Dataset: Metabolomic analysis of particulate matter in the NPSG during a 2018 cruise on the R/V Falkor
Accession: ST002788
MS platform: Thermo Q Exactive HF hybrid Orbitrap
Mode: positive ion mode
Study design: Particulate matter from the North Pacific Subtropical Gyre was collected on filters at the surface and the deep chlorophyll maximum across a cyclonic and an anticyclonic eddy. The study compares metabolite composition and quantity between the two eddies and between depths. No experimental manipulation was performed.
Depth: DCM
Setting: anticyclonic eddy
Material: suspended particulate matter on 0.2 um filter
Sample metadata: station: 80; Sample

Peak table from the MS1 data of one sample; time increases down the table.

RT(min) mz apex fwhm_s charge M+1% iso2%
9.92 155.070 1.4e5 138 - - -
9.92 111.044 1.3e5 177 - - -
9.92 202.108 1.3e5 37 - - -
9.92 276.144 1.2e5 211 - - -
9.92 378.213 1.2e5 211 - - -
9.92 257.139 9.1e4 81 - - -
9.92 158.154 8.2e4 125 - - -
9.92 228.123 7.6e4 86 - - -
9.92 156.102 7.3e4 159 - - -
9.92 280.176 7.0e4 14 - - -
9.92 332.083 6.2e4 6 - - -
9.92 422.275 6.0e4 32 - - -
9.92 224.128 6.0e4 39 - - -
9.92 111.040 5.6e4 16 - - -
9.92 390.212 5.1e4 23 - - -
9.92 214.144 4.9e4 29 - - -
9.92 286.165 4.8e4 15 - - -
9.92 259.008 4.6e4 9 - - -
9.92 171.077 4.5e4 7 - - -
9.92 335.189 4.2e4 15 - - -
9.94 271.008 1.2e5 203 - - -
9.94 250.129 9.3e4 118 - - -
9.94 230.139 9.0e4 184 - - -
9.94 182.165 6.5e4 136 - - -
9.94 225.208 6.2e4 136 - - -
9.94 304.212 5.7e4 183 - - -
9.94 156.983 4.1e4 6 - - -
9.95 199.133 5.2e4 64 - - -
9.97 123.117 1.5e5 501 - - -
9.97 292.212 5.0e4 62 - - -
9.98 320.207 1.7e5 208 - - -
9.98 246.170 1.1e5 224 - - -
9.98 376.233 1.1e5 208 - - -
9.98 119.086 1.1e5 461 - - -
9.98 408.259 8.2e4 131 - - -
9.98 151.075 8.0e4 116 - - -
9.98 364.197 7.9e4 117 - - -
9.98 348.238 6.0e4 190 - - -
9.98 183.036 5.4e4 18 - - -
9.98 318.228 5.4e4 164 - - -
9.98 450.270 5.3e4 12 - - -
9.98 299.149 5.2e4 58 - - -
9.98 330.191 5.1e4 53 - - -
9.98 153.128 4.8e4 16 - - -
9.98 294.155 4.7e4 38 - - -
9.98 251.985 4.7e4 10 - - -
10.00 282.119 1.5e5 13 - - -
10.00 186.113 8.9e4 142 - - -
10.00 187.097 8.9e4 434 - - -
10.00 302.196 7.8e4 201 - - -
10.00 174.113 7.0e4 204 - - -
10.00 390.249 6.5e4 156 - - -
10.00 350.181 5.8e4 192 - - -
10.00 272.150 5.7e4 36 - - -
10.00 232.118 5.6e4 36 - - -
10.00 264.181 5.4e4 74 - - -
10.00 346.186 5.1e4 48 - - -
10.00 140.082 4.7e4 5 - - -
10.00 422.239 3.9e4 12 - - -
10.00 136.076 3.8e4 8 - - -
10.01 336.202 2.4e5 213 1 19 -
10.01 201.039 1.7e5 204 - - -
10.01 362.218 1.7e5 204 - - -
10.01 371.187 1.0e5 11 - - -
10.01 325.113 9.0e4 14 - - -
10.01 354.099 8.9e4 70 - - -
10.01 394.244 7.4e4 172 - - -
10.01 273.133 5.8e4 199 - - -
10.01 85.065 5.3e4 31 - - -
10.01 438.270 4.7e4 12 - - -
10.01 180.087 4.2e4 5 - - -
10.01 251.164 4.2e4 18 - - -
10.01 287.149 4.1e4 7 - - -
10.01 140.067 3.7e4 22 - - -
10.03 365.093 2.2e5 14 1 25 -
10.03 306.191 2.1e5 207 - - -
10.03 377.133 2.0e5 13 - - -
10.03 365.106 1.5e5 11 - - -
10.03 377.146 1.5e5 10 - - -
10.03 341.104 1.4e5 137 - - -
10.03 350.218 1.4e5 200 - - -
10.03 346.223 9.3e4 205 - - -
10.03 125.108 8.7e4 216 - - -
10.03 316.212 8.3e4 194 - - -
10.03 308.207 8.0e4 99 - - -
10.03 320.171 7.1e4 90 - - -
10.03 337.153 6.5e4 13 - - -
10.03 102.046 6.3e4 11 - - -
10.03 333.129 6.1e4 15 - - -
10.03 89.042 5.7e4 10 - - -
10.03 245.051 5.2e4 6 - - -
10.03 266.160 5.2e4 49 - - -
10.03 115.557 4.7e4 15 - - -
10.03 113.097 4.5e4 24 - - -
10.03 209.154 4.3e4 26 - - -
10.03 137.060 4.2e4 6 - - -
10.03 396.037 3.9e4 7 - - -
10.04 98.097 1.0e5 174 - - -
10.04 127.039 8.9e4 18 - - -
10.04 145.050 8.7e4 18 - - -
10.04 368.228 4.8e4 17 - - -
10.04 127.112 4.0e4 19 - - -
10.07 85.029 9.6e4 16 - - -
10.07 97.029 8.1e4 15 - - -
10.07 151.070 6.6e4 10 - - -
10.07 366.249 5.2e4 66 - - -
10.07 179.997 4.2e4 6 - - -
10.09 216.123 1.8e5 16 - - -
10.09 131.118 1.4e5 135 - - -
10.09 133.061 1.3e5 17 - - -
10.09 332.207 9.5e4 193 - - -
10.09 184.181 8.6e4 150 - - -
10.09 378.249 7.3e4 62 - - -
10.09 408.223 6.6e4 185 - - -
10.10 334.186 2.5e5 446 - - -
10.10 292.176 1.5e5 212 - - -
10.10 124.084 1.3e5 457 - - -
10.10 146.081 1.3e5 132 - - -
10.10 131.070 8.6e4 329 - - -
10.10 197.154 7.3e4 507 - - -
10.10 406.244 6.9e4 190 - - -
10.10 306.155 6.8e4 116 - - -
10.10 266.106 6.2e4 11 - - -
10.10 274.202 6.0e4 53 - - -
10.10 360.202 5.7e4 50 - - -
10.10 392.264 5.2e4 76 - - -
10.10 251.128 5.0e4 36 - - -
10.10 147.117 4.8e4 60 - - -
10.10 434.275 4.4e4 9 - - -
10.10 272.186 4.3e4 16 - - -
10.10 259.118 4.1e4 5 - - -
10.10 166.144 3.8e4 15 - - -
10.12 382.244 7.7e4 100 - - -
10.12 390.213 4.6e4 18 - - -
10.12 93.041 4.4e4 5 - - -
10.13 96.081 1.7e5 454 - - -
10.15 116.107 1.5e5 227 - - -
10.15 410.239 5.3e4 17 - - -
10.15 269.175 5.3e4 33 - - -
10.15 272.970 4.3e4 8 - - -
10.16 125.060 1.7e5 509 - - -
10.16 352.197 7.3e4 84 - - -
10.16 126.035 4.9e4 24 - - -
10.18 86.061 1.6e5 26 - - -
10.18 183.138 4.9e4 51 - - -
10.18 279.002 3.7e4 12 - - -
10.19 87.045 8.5e4 14 - - -
10.19 404.265 6.0e4 70 - - -
10.19 248.095 5.9e4 8 - - -
10.19 232.191 3.5e4 10 - - -
10.21 168.044 1.7e5 112 - - -
10.21 167.047 1.4e5 196 - - -
10.21 165.064 1.2e5 63 - - -
10.21 207.073 7.5e4 93 - - -
10.21 98.069 6.3e4 44 - - -
10.21 172.097 6.2e4 157 - - -
10.21 189.076 5.3e4 23 - - -
10.21 203.092 4.9e4 10 - - -
10.21 498.951 4.3e4 8 - - -
10.21 173.993 4.1e4 8 - - -
10.21 226.108 4.0e4 12 - - -
10.22 125.071 1.3e5 455 - - -
10.22 324.202 1.2e5 191 - - -
10.22 348.202 1.1e5 213 - - -
10.22 95.050 8.4e4 25 - - -
10.22 260.186 4.8e4 15 - - -
10.22 87.056 4.4e4 15 - - -
10.22 136.076 4.2e4 11 - - -
10.22 318.155 3.9e4 7 - - -
10.22 140.107 3.8e4 15 - - -
10.22 404.228 3.4e4 6 - - -
10.24 414.981 5.9e4 10 - - -
10.24 140.067 3.8e4 15 - - -
10.24 83.086 3.6e4 16 - - -
10.25 392.228 1.2e5 202 - - -
10.25 178.123 5.2e4 200 - - -
10.28 149.133 4.9e4 42 - - -
10.28 228.131 4.4e4 11 - - -
10.28 244.118 4.3e4 12 - - -
10.30 200.994 1.0e5 6 - - -
10.31 157.980 4.2e4 6 - - -
10.33 88.040 8.0e4 15 - - -
10.33 245.139 5.1e4 83 - - -
10.33 286.165 4.8e4 6 - - -
10.33 222.149 3.8e4 7 - - -
10.33 152.082 3.8e4 7 - - -
10.34 262.165 1.8e5 213 - - -
10.34 157.086 1.2e5 545 - - -
10.34 118.062 1.1e5 10 - - -
10.34 302.160 6.3e4 197 - - -
10.34 285.030 5.7e4 64 - - -
10.34 154.123 5.1e4 83 - - -
10.34 157.170 5.0e4 39 - - -
10.34 229.107 4.9e4 93 - - -
10.34 106.038 4.4e4 17 - - -
10.34 228.160 4.3e4 15 - - -
10.34 258.170 4.2e4 5 - - -
10.34 422.275 4.1e4 9 - - -
10.34 188.092 3.4e4 7 - - -
10.36 168.066 2.6e5 448 - - -
